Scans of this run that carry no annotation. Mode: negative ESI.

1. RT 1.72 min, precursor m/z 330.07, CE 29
312.11  100, 313.15  6

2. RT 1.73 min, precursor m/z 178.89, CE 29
86.85  10, 88.67  26, 100.88  5, 106.27  7, 112.85  7, 116.73  4, 118.90  24, 130.86  10, 132.91  17, 134.61  81, 135.96  3, 140.73  2, 142.94  39, 148.82  10, 150.14  4, 158.90  7, 160.82  100, 179.00  7

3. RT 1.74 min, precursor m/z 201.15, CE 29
138.94  100, 140.04  7, 156.96  4, 183.04  79, 184.05  7

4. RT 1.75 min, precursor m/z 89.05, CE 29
58.90  1, 88.82  100

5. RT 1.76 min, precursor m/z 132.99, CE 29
114.94  1, 132.89  100

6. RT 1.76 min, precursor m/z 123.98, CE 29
61.71  100, 79.53  87, 103.81  3, 104.94  9, 105.86  2, 123.91  17

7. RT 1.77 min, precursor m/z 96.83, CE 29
52.75  3, 96.72  100

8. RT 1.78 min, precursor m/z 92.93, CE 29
73.96  1, 90.02  1, 92.82  100

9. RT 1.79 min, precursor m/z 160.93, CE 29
72.82  4, 88.74  5, 96.90  2, 98.85  2, 100.89  6, 112.77  3, 116.70  100, 130.75  10, 132.90  6, 142.84  3, 160.90  7

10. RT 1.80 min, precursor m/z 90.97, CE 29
58.97  1, 72.88  1, 90.77  100

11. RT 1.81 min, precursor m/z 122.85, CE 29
58.74  4, 59.82  5, 77.81  15, 102.04  1, 103.93  2, 104.78  4, 108.89  1, 110.97  1, 122.82  100

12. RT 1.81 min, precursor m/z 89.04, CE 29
74.78  1, 88.80  100

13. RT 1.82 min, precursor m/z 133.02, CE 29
114.75  2, 132.84  100

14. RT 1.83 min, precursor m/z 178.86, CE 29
86.74  4, 88.85  39, 100.82  5, 106.58  3, 112.67  7, 116.59  6, 118.68  30, 124.90  2, 130.79  10, 132.89  18, 134.73  74, 142.89  54, 148.08  3, 148.92  11, 158.91  3, 160.88  100, 179.07  4

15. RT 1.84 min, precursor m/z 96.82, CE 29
52.77  3, 96.82  100

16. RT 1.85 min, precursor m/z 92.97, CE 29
60.96  1, 72.96  1, 73.91  1, 92.74  100

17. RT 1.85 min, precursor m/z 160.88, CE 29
58.77  2, 72.79  4, 74.76  6, 82.86  2, 88.80  4, 96.76  5, 100.77  7, 112.82  4, 114.89  4, 116.77  100, 130.84  13, 132.23  2, 132.87  9, 142.98  3, 160.90  21

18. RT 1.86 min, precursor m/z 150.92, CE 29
58.84  2, 88.86  5, 92.81  2, 98.67  7, 99.93  13, 100.98  3, 105.89  3, 106.76  4, 107.93  2, 118.85  7, 120.84  2, 121.92  11, 123.04  2, 130.92  9, 131.70  3, 132.84  27, 135.85  4, 150.89  100

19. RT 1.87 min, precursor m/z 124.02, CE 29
61.69  100, 78.80  7, 79.64  72, 91.90  2, 103.83  2, 104.80  8, 123.77  15

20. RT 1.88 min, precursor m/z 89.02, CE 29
87.70  11, 88.72  100

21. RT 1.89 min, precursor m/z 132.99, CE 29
114.77  1, 132.95  100

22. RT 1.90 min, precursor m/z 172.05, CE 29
72.84  1, 153.13  28, 154.05  42, 172.07  100

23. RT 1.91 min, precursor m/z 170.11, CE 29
71.81  3, 151.94  44, 152.90  100, 154.03  5, 169.90  28

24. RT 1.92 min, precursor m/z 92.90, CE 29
60.84  1, 92.80  100

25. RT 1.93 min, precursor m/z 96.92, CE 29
52.75  3, 96.72  100

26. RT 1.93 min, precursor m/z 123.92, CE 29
61.66  100, 79.00  8, 79.70  57, 91.77  3, 103.92  5, 104.92  9, 123.88  17

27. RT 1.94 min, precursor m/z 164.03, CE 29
71.72  3, 146.85  100, 163.97  99

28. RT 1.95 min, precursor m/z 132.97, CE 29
114.82  2, 132.89  100

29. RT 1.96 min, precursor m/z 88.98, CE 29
71.04  1, 88.70  100

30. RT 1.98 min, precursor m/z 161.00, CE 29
58.84  3, 72.91  6, 88.77  5, 96.78  3, 100.27  2, 100.93  7, 112.79  6, 114.83  2, 116.78  100, 124.99  3, 130.85  14, 132.13  2, 132.84  10, 142.97  4, 160.90  11

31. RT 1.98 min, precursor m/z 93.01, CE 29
91.82  10, 92.89  100

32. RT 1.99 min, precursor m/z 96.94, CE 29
52.67  3, 96.69  100

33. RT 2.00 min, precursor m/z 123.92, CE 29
59.73  2, 61.78  100, 79.63  73, 91.95  3, 103.98  7, 104.97  11, 123.80  22

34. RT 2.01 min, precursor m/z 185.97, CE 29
90.69  8, 91.80  12, 92.89  8, 121.95  12, 122.87  10, 123.86  26, 124.87  100, 140.33  7, 140.95  13, 142.86  11, 146.92  27, 147.95  27, 164.87  5, 165.88  20, 166.86  58, 167.93  33, 168.93  8, 186.01  11

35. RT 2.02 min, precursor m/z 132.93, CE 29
114.88  1, 132.88  100

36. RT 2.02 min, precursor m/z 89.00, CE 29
87.90  11, 88.80  100

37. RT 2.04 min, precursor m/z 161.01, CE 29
58.75  2, 72.85  4, 82.74  2, 84.72  3, 88.79  6, 96.71  3, 100.82  8, 112.82  5, 115.04  2, 116.71  100, 130.89  16, 132.97  10, 142.75  5, 146.79  3, 161.02  9

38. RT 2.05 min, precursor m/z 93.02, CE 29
72.99  1, 92.72  100

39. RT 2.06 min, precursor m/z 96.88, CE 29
52.80  3, 96.75  100

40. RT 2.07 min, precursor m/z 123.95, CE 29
61.71  100, 79.22  26, 79.89  44, 103.82  3, 104.97  9, 123.88  23

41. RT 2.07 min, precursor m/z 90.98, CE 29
72.01  1, 76.00  1, 76.88  1, 88.94  1, 90.76  100

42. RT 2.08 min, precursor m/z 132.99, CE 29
114.85  2, 132.93  100

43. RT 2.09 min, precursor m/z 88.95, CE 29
74.89  1, 88.75  100

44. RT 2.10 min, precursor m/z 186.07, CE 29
90.78  12, 91.87  20, 92.92  11, 116.87  12, 121.72  11, 122.77  16, 123.88  33, 124.87  64, 140.38  13, 141.03  84, 141.96  13, 145.68  16, 146.87  28, 147.88  36, 148.90  12, 165.68  31, 166.85  100, 167.89  46

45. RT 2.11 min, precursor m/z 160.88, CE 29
58.59  2, 72.72  6, 88.92  5, 96.84  4, 100.86  4, 112.85  6, 114.97  3, 116.75  100, 128.70  3, 129.91  3, 130.76  14, 132.85  13, 142.99  5, 146.86  2, 161.01  12

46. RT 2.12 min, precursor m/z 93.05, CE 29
78.89  1, 90.93  1, 92.73  100

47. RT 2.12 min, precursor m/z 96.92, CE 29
52.65  4, 96.64  100

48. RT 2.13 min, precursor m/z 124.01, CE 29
61.64  100, 78.99  11, 79.60  66, 91.99  3, 103.87  3, 104.77  12, 105.76  3, 123.81  21

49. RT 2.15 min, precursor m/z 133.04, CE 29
88.88  1, 114.77  3, 132.90  100

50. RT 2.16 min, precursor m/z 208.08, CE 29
118.80  4, 119.82  20, 120.91  10, 144.90  4, 145.93  8, 163.99  100, 164.98  6, 188.87  3, 189.94  7, 190.99  2, 207.99  2

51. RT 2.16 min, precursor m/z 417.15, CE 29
208.11  100

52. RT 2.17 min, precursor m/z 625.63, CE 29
208.08  3, 414.14  24, 415.22  100, 416.26  31, 417.26  5, 520.79  3, 602.50  2, 605.94  3

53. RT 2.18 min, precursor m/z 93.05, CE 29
91.82  7, 92.87  100

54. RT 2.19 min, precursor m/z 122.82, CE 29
58.99  2, 77.72  4, 79.03  3, 93.99  5, 104.73  3, 122.82  100

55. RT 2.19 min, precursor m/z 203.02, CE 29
115.78  25, 141.93  11, 158.84  100, 160.04  10, 172.95  4, 185.99  8

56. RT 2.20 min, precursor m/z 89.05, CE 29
87.94  13, 88.80  100

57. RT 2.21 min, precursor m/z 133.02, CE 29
114.85  3, 132.93  100

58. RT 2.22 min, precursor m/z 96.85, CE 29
52.72  3, 96.78  100

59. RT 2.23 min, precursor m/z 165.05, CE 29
60.64  13, 73.92  22, 74.84  18, 92.80  31, 100.97  26, 101.94  37, 102.95  16, 119.92  12, 120.89  52, 132.12  15, 132.77  38, 133.84  24, 135.93  32, 136.88  76, 146.94  100, 148.28  13, 148.99  55, 164.95  45

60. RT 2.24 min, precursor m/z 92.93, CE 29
91.98  12, 92.84  100

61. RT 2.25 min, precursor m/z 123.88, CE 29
61.59  100, 79.14  29, 79.79  37, 103.98  6, 104.77  9, 105.82  2, 123.85  23

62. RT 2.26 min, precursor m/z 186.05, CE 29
88.81  10, 90.88  20, 91.87  31, 92.86  14, 116.04  14, 123.19  18, 123.86  40, 124.82  49, 134.97  14, 140.96  53, 146.26  13, 146.92  31, 147.93  31, 148.98  14, 166.09  33, 167.02  100, 167.95  43, 186.04  9

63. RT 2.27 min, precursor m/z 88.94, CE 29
74.82  1, 75.91  1, 88.77  100

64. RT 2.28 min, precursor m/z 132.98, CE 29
70.95  1, 99.91  1, 100.89  1, 101.85  1, 104.14  1, 104.90  1, 114.02  1, 114.87  2, 132.78  100

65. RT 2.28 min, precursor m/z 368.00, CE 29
112.95  2, 118.98  2, 142.85  3, 160.93  6, 178.99  100, 250.85  7, 350.18  61

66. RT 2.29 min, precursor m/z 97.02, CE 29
52.72  4, 96.75  100

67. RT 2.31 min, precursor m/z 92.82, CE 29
60.99  1, 61.92  1, 72.88  1, 92.74  100

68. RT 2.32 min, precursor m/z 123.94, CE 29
59.75  2, 61.59  100, 79.14  35, 79.77  47, 91.74  4, 104.91  9, 124.00  31

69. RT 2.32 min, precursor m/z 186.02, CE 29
90.89  14, 91.75  19, 92.81  19, 115.95  11, 122.85  8, 123.91  38, 124.95  46, 141.02  47, 141.94  10, 146.06  11, 146.98  34, 147.89  18, 148.91  14, 154.98  11, 165.97  35, 167.01  100, 168.03  47, 186.10  14

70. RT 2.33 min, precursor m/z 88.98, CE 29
74.88  1, 88.82  100

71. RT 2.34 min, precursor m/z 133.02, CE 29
88.87  1, 114.90  2, 132.88  100

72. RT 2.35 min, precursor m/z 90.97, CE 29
58.90  1, 71.00  1, 76.89  1, 89.01  1, 90.83  100

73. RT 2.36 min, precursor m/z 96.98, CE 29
52.73  3, 96.68  100

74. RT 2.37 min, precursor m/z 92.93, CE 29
91.87  14, 92.79  100

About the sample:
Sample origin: Nicotiana tabacum
Preparation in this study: Lyophilized leaf (6 mg) extracted in methanol with recovery standards on a MicroLab STAR system; split for LC and GC. LC-MS on Thermo LTQ in positive and negative ion modes.
Sample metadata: strain: White Burley; material: leaf; method: LC-MS negative ion mode, Thermo LTQ
Title: M-CMV infected Nicotiana tabacum
Repository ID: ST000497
